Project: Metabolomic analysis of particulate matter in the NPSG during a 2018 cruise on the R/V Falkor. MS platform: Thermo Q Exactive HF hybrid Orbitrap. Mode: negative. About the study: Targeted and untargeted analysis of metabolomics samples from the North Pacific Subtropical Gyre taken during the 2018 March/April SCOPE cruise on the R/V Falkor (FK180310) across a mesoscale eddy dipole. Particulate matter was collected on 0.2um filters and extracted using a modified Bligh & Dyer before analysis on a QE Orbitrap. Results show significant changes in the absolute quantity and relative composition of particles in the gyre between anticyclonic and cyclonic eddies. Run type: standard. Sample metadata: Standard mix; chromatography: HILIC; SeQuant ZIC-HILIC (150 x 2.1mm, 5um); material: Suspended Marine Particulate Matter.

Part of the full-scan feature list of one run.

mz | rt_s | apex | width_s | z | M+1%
173.008 | 771 | 1.4e5 | 11 | - | -
61.009 | 771 | 1.3e5 | 10 | - | -
60.974 | 771 | 1.2e5 | 14 | - | -
61.027 | 772 | 3.1e5 | 12 | - | -
213.073 | 772 | 1.1e5 | 10 | - | -
85.028 | 773 | 1.1e5 | 17 | - | -
99.044 | 773 | 9.6e4 | 17 | - | -
101.034 | 773 | 8.0e4 | 12 | - | -
138.030 | 774 | 1.2e5 | 9 | - | -
185.082 | 774 | 1.2e5 | 37 | - | -
152.046 | 774 | 1.2e5 | 11 | - | -
135.970 | 774 | 1.1e5 | 26 | - | -
227.336 | 774 | 9.7e4 | 5 | - | -
213.149 | 774 | 7.2e4 | 8 | - | -
134.987 | 775 | 7.1e4 | 7 | - | -
208.949 | 776 | 1.3e5 | 23 | - | -
249.970 | 776 | 1.3e5 | 29 | - | -
203.093 | 776 | 9.7e4 | 18 | - | -
96.969 | 776 | 9.4e4 | 10 | - | -
90.009 | 777 | 2.6e5 | 9 | - | -
60.957 | 777 | 2.4e5 | 8 | - | -
165.018 | 777 | 2.0e5 | 25 | - | -
74.024 | 777 | 1.9e5 | 51 | - | -
94.003 | 777 | 1.2e5 | 7 | - | -
135.055 | 777 | 1.1e5 | 11 | - | -
129.018 | 777 | 1.1e5 | 20 | - | -
114.972 | 777 | 8.2e4 | 5 | - | -
164.082 | 777 | 7.3e4 | 7 | - | -
75.008 | 778 | 1.5e5 | 44 | - | -
148.051 | 779 | 6.1e5 | 16 | - | -
136.051 | 779 | 5.8e5 | 16 | - | -
66.009 | 779 | 5.4e5 | 8 | - | -
163.062 | 779 | 5.0e5 | 16 | - | -
82.040 | 779 | 4.4e5 | 16 | - | -
65.997 | 779 | 4.2e5 | 16 | - | -
123.055 | 779 | 3.8e5 | 16 | - | -
107.024 | 779 | 3.4e5 | 16 | - | -
138.066 | 779 | 2.9e5 | 6 | - | -
111.055 | 779 | 2.9e5 | 17 | - | -
99.019 | 779 | 2.3e5 | 5 | - | -
